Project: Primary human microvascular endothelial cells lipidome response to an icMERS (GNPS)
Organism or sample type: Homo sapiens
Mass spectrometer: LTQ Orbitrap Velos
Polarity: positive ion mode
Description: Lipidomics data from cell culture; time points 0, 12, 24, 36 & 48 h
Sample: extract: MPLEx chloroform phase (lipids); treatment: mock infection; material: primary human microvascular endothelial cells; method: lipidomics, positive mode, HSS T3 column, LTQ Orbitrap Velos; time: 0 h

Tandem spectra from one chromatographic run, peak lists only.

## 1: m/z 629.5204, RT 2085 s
363.2732 (23)
431.3358 (223)
461.3336 (29)
475.3988 (71)
487.3984 (32)
517.3963 (427)
543.4607 (82)
614.4979 (20)
629.5216 (1000)

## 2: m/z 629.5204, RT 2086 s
431.3369 (191)
461.3291 (52)
487.3918 (76)
517.4080 (1000)
543.4399 (149)

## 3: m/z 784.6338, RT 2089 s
120.9657 (69)
184.0730 (504)
207.9978 (159)
305.1293 (209)
312.3253 (486)
312.3615 (101)
361.1918 (1000)
417.2538 (275)

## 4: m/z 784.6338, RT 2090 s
312.3558 (204)
417.2528 (136)
473.3413 (1000)
473.9582 (40)

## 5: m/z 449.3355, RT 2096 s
123.0332 (79)
137.1040 (41)
151.1141 (75)
323.2844 (40)
375.2864 (43)
389.3692 (57)
391.4055 (57)
393.3351 (40)
403.4727 (60)
413.5002 (127)
431.4241 (1000)

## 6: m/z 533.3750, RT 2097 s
407.4087 (43)
421.4172 (80)
473.4182 (261)
474.3906 (249)
475.5128 (290)
477.4005 (94)
487.4075 (49)
488.3693 (48)
497.6007 (87)
515.4671 (1000)
516.4346 (85)

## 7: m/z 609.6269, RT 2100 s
298.3396 (213)
312.3503 (1000)
355.1411 (53)
553.3358 (106)
554.3275 (40)
591.5866 (64)
592.5405 (44)

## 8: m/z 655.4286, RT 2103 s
255.2029 (120)
309.3190 (94)
312.9778 (106)
353.3158 (79)
371.3821 (96)
429.5015 (98)
475.4952 (96)
483.3759 (78)
501.4966 (101)
529.4658 (163)
541.3209 (78)
543.4649 (1000)
556.0045 (87)
581.5688 (118)
595.6031 (88)
596.5540 (229)
597.6314 (175)
599.3899 (498)
610.5690 (103)
619.3708 (81)
637.5494 (541)
638.4444 (359)

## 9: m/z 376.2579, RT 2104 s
99.1271 (67)
109.1286 (73)
123.0828 (164)
157.0312 (123)
166.1717 (58)
207.0958 (1000)
208.1229 (700)
209.1772 (76)
263.2118 (604)
264.1953 (564)
292.2933 (71)
293.1989 (300)
294.2313 (71)
302.0107 (233)
303.2751 (59)
319.3799 (135)
320.3741 (277)
321.2177 (58)
341.3276 (156)
348.3125 (62)
358.3175 (756)
359.2518 (283)

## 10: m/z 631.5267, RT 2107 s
363.2723 (12)
364.2780 (15)
431.3359 (36)
432.3383 (107)
433.3420 (61)
462.3360 (14)
475.3979 (20)
476.4020 (65)
477.4045 (38)
488.4044 (13)
489.4046 (11)
517.3956 (36)
518.3994 (218)
519.4021 (192)
544.4640 (36)
545.4673 (42)
558.4810 (13)
615.5002 (9)
616.5063 (13)
631.5283 (1000)

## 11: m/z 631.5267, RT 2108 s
431.3814 (74)
432.3720 (172)
433.3660 (58)
462.3864 (41)
476.4375 (60)
488.4148 (61)
517.4986 (224)
518.4267 (1000)
519.3414 (484)
544.4722 (135)
545.4537 (74)

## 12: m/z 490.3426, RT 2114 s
105.8616 (98)
114.0006 (108)
116.8460 (110)
122.1037 (109)
123.0800 (123)
124.1218 (105)
198.1783 (102)
201.1259 (119)
377.1831 (424)
378.1901 (1000)
378.2980 (381)
434.2522 (307)
478.2530 (106)

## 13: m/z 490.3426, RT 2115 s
252.2753 (41)
329.1431 (118)
378.2710 (219)
433.2678 (152)
434.2489 (840)
445.4050 (44)
455.2082 (262)
473.4374 (1000)

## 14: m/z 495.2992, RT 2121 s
155.0975 (47)
421.3459 (77)
435.4033 (134)
437.4551 (55)
439.2370 (289)
448.4796 (175)
459.4944 (49)
477.4955 (1000)
478.4843 (145)

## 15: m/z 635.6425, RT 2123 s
467.1974 (95)
523.2595 (1000)
579.3220 (539)

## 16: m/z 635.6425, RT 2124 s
298.3561 (126)
338.2993 (1000)
523.2842 (72)
579.2897 (500)
580.3372 (57)
617.5466 (70)

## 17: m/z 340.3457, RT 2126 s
296.3257 (59)
304.3479 (57)
305.3175 (459)
322.3526 (133)
323.3357 (1000)

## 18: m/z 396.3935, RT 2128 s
109.1456 (61)
111.1257 (46)
123.1524 (55)
151.1393 (49)
152.1828 (49)
166.1577 (46)
191.1899 (41)
192.2098 (45)
284.3310 (44)
298.2459 (79)
327.2980 (55)
337.4055 (89)
338.4173 (82)
340.2702 (44)
350.3422 (99)
352.3726 (84)
354.3172 (202)
360.3654 (168)
366.3875 (41)
378.3545 (1000)
379.3738 (120)

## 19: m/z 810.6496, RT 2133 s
120.9659 (98)
184.0730 (1000)
207.9978 (664)
227.2002 (169)
265.2498 (43)
361.1941 (84)
603.5320 (205)
625.5139 (165)

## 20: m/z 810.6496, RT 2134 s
338.4084 (52)
417.2717 (134)
473.2955 (1000)
625.5511 (134)

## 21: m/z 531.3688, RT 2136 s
325.2142 (63)
419.3223 (50)
457.4743 (65)
473.4071 (105)
474.2802 (81)
475.2543 (478)
486.3832 (90)
495.4563 (78)
496.4944 (53)
513.4072 (1000)
514.2922 (108)

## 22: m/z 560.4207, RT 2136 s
146.8617 (125)
158.8144 (136)
231.8325 (131)
259.0734 (119)
265.9494 (147)
309.2760 (169)
329.7465 (134)
341.2134 (121)
341.9868 (157)
350.3531 (132)
361.1913 (852)
362.9578 (144)
364.1745 (200)
368.8713 (173)
404.1996 (163)
417.2562 (1000)
451.3633 (138)
473.3159 (632)
503.3161 (166)
515.3348 (138)
530.0565 (133)
542.9385 (132)

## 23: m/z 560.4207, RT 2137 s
415.4345 (62)
417.2362 (56)
432.4626 (63)
442.3676 (51)
444.4512 (52)
447.2409 (51)
448.3984 (88)
473.2779 (1000)
474.3767 (76)
476.3597 (218)
497.4182 (88)
500.5253 (52)
501.5690 (66)
503.4508 (160)
504.4514 (201)
514.6071 (137)
515.4882 (164)
517.3718 (55)
525.5064 (108)
541.4894 (267)
542.5171 (907)
543.4232 (379)

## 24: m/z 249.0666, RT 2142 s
95.1088 (116)
109.1122 (158)
123.1257 (264)
125.1368 (97)
127.0939 (60)
149.1067 (189)
161.1722 (102)
163.1851 (77)
175.0554 (162)
179.2314 (162)
185.1789 (56)
193.2150 (202)
203.1178 (77)
205.1752 (170)
207.1762 (108)
221.2249 (197)
231.1436 (1000)
232.1055 (50)

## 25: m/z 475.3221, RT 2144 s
362.2213 (58)
363.2402 (131)
417.3394 (75)
418.3093 (551)
419.2492 (1000)

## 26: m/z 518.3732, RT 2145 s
305.1294 (89)
361.1919 (1000)
363.2730 (82)
364.2769 (88)
389.2851 (51)
417.2545 (489)
431.3351 (76)
432.3386 (294)
473.3169 (86)

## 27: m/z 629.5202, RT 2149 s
363.2733 (19)
431.3358 (233)
461.3344 (31)
475.3987 (78)
487.3984 (33)
517.3964 (442)
543.4607 (82)
614.4982 (19)
629.5217 (1000)

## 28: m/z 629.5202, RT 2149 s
431.3685 (198)
461.3584 (49)
487.4564 (75)
517.4246 (1000)
543.5032 (138)

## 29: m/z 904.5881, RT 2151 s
227.2659 (258)
286.9220 (236)
309.3087 (510)
311.3161 (795)
495.4140 (218)
565.7114 (267)
630.3283 (218)
644.7224 (272)
645.6126 (238)
719.6971 (280)
766.7820 (463)
817.6693 (302)
818.6665 (265)
830.6830 (226)
850.2697 (243)
865.4301 (292)
869.7307 (314)
874.1407 (356)
875.1118 (220)
885.3497 (310)
886.6920 (1000)
887.7990 (833)

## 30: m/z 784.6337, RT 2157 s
184.0730 (458)
207.9978 (269)
305.1296 (53)
312.3252 (316)
361.1918 (1000)
417.2545 (930)
473.3163 (258)
577.5172 (90)

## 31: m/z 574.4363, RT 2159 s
95.0850 (42)
102.1273 (753)
123.1163 (47)
133.0857 (89)
227.2000 (930)
228.2034 (318)
255.2314 (1000)
256.2347 (375)
515.4447 (50)

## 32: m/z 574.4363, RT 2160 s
227.2008 (810)
228.1494 (290)
237.2326 (71)
255.2024 (1000)
256.3065 (252)
283.3426 (70)
461.4687 (131)
462.3398 (113)
473.3310 (202)
511.4843 (108)
515.4190 (112)
517.5057 (198)
518.3875 (185)
519.1866 (129)
529.5242 (190)
537.8571 (83)
538.6683 (84)
540.3958 (69)
555.5609 (316)
556.4923 (790)
557.4687 (421)
565.2743 (186)

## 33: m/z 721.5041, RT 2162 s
184.0730 (353)
298.1350 (162)
536.6130 (274)
547.4741 (104)
565.8806 (108)
580.6539 (177)
589.5243 (170)
591.5479 (129)
617.7203 (105)
658.6681 (131)
660.9084 (110)
661.6376 (448)
662.9028 (155)
663.5419 (688)
665.4844 (113)
685.4011 (155)
689.4317 (177)
701.4624 (108)
702.6663 (118)
703.6649 (1000)
704.6495 (173)
710.5292 (168)

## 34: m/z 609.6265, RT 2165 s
285.0082 (45)
291.0763 (45)
296.3323 (77)
312.3255 (65)
347.1412 (63)
352.3937 (101)
355.0707 (55)
383.1380 (192)
384.1447 (56)
423.1710 (267)
439.2017 (805)
440.2034 (144)
441.2151 (91)
479.2328 (1000)
480.2335 (93)
495.2617 (103)
497.2427 (451)
535.2961 (476)
536.2978 (49)
553.3055 (399)
554.3101 (45)
591.3564 (141)

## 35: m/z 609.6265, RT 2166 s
298.3114 (208)
312.3256 (1000)
355.0621 (245)
495.2355 (53)
496.6578 (43)
497.3310 (49)
535.4094 (71)
549.5076 (55)
551.4067 (77)
552.2744 (56)
553.3409 (960)
554.3224 (274)
591.4217 (343)
592.4445 (182)

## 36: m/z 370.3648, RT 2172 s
296.3270 (59)
314.3615 (362)
324.3861 (77)
325.3806 (44)
335.3777 (130)
352.3891 (1000)
353.3410 (130)

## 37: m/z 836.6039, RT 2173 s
227.1864 (1000)
651.5252 (459)
818.8774 (45)
819.5955 (188)

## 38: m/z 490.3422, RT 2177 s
321.1230 (134)
322.1279 (150)
377.1873 (349)
378.1901 (1000)
433.2479 (41)
434.2520 (271)

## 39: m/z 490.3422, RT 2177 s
378.2710 (96)
433.2511 (166)
434.2736 (1000)
472.4912 (188)
473.3536 (144)

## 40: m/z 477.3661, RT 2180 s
109.0552 (68)
151.1556 (138)
193.1861 (83)
300.3701 (42)
419.4129 (49)
420.3977 (85)
421.2639 (206)
441.4563 (111)
459.4843 (1000)
460.3853 (64)

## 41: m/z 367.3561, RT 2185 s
95.0850 (217)
97.1007 (237)
107.0853 (75)
109.1009 (460)
111.1165 (272)
121.1009 (119)
123.1166 (333)
125.0959 (135)
125.1323 (106)
135.1166 (93)
137.1322 (180)
139.1116 (79)
149.1322 (281)
151.1479 (191)
163.1477 (127)
165.1637 (93)
191.1792 (96)
291.3044 (68)
322.3089 (76)
331.3348 (99)
349.3469 (154)
367.3531 (1000)

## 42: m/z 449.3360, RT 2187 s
109.0919 (55)
123.0717 (102)
137.1702 (42)
165.1742 (68)
347.3456 (45)
389.4539 (62)
391.2308 (63)
393.3642 (84)
413.4368 (112)
431.3887 (1000)
432.2680 (67)

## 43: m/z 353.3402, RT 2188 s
97.0931 (59)
111.0644 (105)
125.1291 (81)
137.1459 (57)
143.1505 (71)
149.1107 (88)
151.1448 (60)
167.1885 (120)
177.1394 (45)
227.1650 (50)
297.3714 (71)
311.3095 (48)
317.3477 (301)
335.3204 (1000)
336.3533 (137)

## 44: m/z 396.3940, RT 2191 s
109.0719 (51)
111.1283 (45)
123.1209 (63)
130.1431 (78)
225.1978 (43)
234.2978 (47)
268.2164 (50)
284.2233 (93)
298.2613 (89)
323.3636 (335)
324.3403 (52)
338.4084 (109)
340.2929 (92)
350.2906 (52)
352.4134 (46)
354.3385 (599)
355.2482 (73)
360.4149 (145)
366.3918 (66)
368.4442 (285)
378.3793 (1000)
379.2892 (209)

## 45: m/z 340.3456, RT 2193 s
270.3083 (41)
304.3443 (79)
305.3310 (444)
312.3467 (50)
323.3556 (1000)

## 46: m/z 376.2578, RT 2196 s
97.1229 (119)
99.1226 (160)
123.1414 (213)
141.0764 (77)
157.1057 (135)
166.2101 (87)
207.1507 (236)
208.2221 (124)
209.2035 (68)
231.2736 (69)
248.2633 (67)
250.2625 (81)
264.2308 (113)
293.2858 (856)
302.2260 (381)
313.3028 (72)
321.2024 (968)
331.2416 (134)
341.2684 (248)
357.7024 (76)
358.3813 (1000)
359.3174 (860)

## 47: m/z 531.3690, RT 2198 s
123.0216 (84)
195.1256 (64)
221.1227 (45)
263.2197 (64)
269.2240 (48)
283.2372 (64)
403.4321 (56)
419.3681 (129)
430.3660 (68)
442.7345 (46)
447.8506 (69)
456.3158 (63)
457.5042 (67)
459.4316 (153)
460.2196 (65)
471.5484 (93)
475.2775 (908)
486.4170 (171)
503.5686 (85)
512.5144 (107)
513.5261 (1000)
514.3191 (82)

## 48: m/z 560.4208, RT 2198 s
335.3053 (50)
415.3080 (77)
417.4181 (50)
420.3175 (152)
442.3222 (125)
473.2706 (1000)
474.3728 (100)
475.4021 (68)
476.2596 (387)
477.3646 (79)
499.4012 (92)
501.4543 (52)
502.4297 (49)
504.3284 (90)
515.2869 (60)
516.3077 (67)
520.4889 (56)
525.2782 (97)
541.7111 (157)
542.4828 (461)
543.3820 (342)
551.8556 (76)

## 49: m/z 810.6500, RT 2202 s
120.9660 (105)
184.0731 (1000)
207.9978 (658)
227.1987 (45)
338.3383 (44)
339.2860 (74)
361.1908 (68)
417.2586 (59)
603.5320 (186)
625.5158 (228)

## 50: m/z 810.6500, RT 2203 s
417.2045 (144)
473.3253 (1000)
625.5491 (190)

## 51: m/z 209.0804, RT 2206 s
135.1276 (50)
149.0150 (981)
163.1411 (56)
167.0798 (558)
181.1479 (41)
182.1936 (103)
191.0782 (1000)

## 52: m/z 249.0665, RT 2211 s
81.0981 (51)
111.1418 (53)
123.1658 (440)
125.1671 (73)
132.1773 (57)
137.1630 (132)
149.1933 (136)
151.2001 (115)
165.1862 (279)
175.2142 (100)
187.0431 (153)
189.1831 (89)
193.1920 (288)
203.1511 (133)
206.1372 (68)
207.2007 (152)
220.9582 (52)
231.1308 (1000)

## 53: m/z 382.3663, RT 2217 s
99.0436 (48)
284.3307 (302)
323.3302 (1000)
352.3572 (40)
354.3723 (315)
364.3609 (147)
382.3716 (626)

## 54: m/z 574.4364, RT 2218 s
95.0849 (50)
102.1273 (632)
123.1175 (41)
133.0853 (58)
199.1684 (71)
227.2002 (977)
228.2035 (347)
255.2314 (1000)
256.2346 (390)
283.2629 (54)
461.3478 (44)
518.3481 (51)

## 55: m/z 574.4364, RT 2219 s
199.0969 (112)
227.1587 (819)
228.1733 (349)
255.1955 (936)
256.2580 (529)
377.2841 (103)
427.4264 (113)
461.3465 (156)
462.4298 (244)
473.3832 (142)
516.4525 (102)
517.2778 (96)
518.2451 (321)
518.9026 (448)
528.8929 (104)
529.5628 (85)
537.5657 (74)
539.3799 (69)
555.4739 (332)
556.5132 (1000)
557.4592 (257)
565.5233 (329)

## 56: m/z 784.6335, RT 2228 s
120.9657 (91)
184.0731 (699)
207.9978 (281)
305.1297 (185)
312.3259 (180)
361.1922 (1000)
417.2546 (318)
577.5228 (40)

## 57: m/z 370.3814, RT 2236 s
270.3159 (47)
284.3304 (41)
310.3469 (65)
314.1865 (112)
324.3256 (241)
325.3287 (236)
340.3564 (80)
352.3568 (1000)

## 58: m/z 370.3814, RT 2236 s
314.3595 (84)
325.3981 (45)
352.3806 (1000)
353.3642 (106)

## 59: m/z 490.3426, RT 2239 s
321.1248 (100)
322.1289 (154)
336.3593 (49)
377.1871 (327)
378.1902 (1000)
433.2500 (48)
434.2526 (247)

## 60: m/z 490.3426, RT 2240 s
378.2386 (104)
433.2216 (196)
434.2457 (1000)
472.3920 (185)
473.3285 (131)

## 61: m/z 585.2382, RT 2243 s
211.1586 (214)
340.0002 (107)
475.3611 (48)
529.3322 (76)
566.8620 (69)
568.1437 (1000)

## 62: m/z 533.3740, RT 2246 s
195.1373 (46)
196.1475 (105)
213.1956 (74)
405.4001 (41)
417.4555 (53)
421.4237 (110)
431.4451 (52)
445.4253 (65)
457.4242 (51)
459.4501 (118)
473.4648 (649)
474.3519 (314)
475.4427 (385)
476.4800 (54)
477.4614 (78)
487.6606 (53)
497.5066 (141)
514.8694 (80)
515.5266 (1000)
516.4968 (264)

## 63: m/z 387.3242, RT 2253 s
173.0966 (95)
201.1020 (1000)
219.0817 (98)
331.1532 (122)
369.2991 (138)
370.3160 (270)
387.3224 (563)
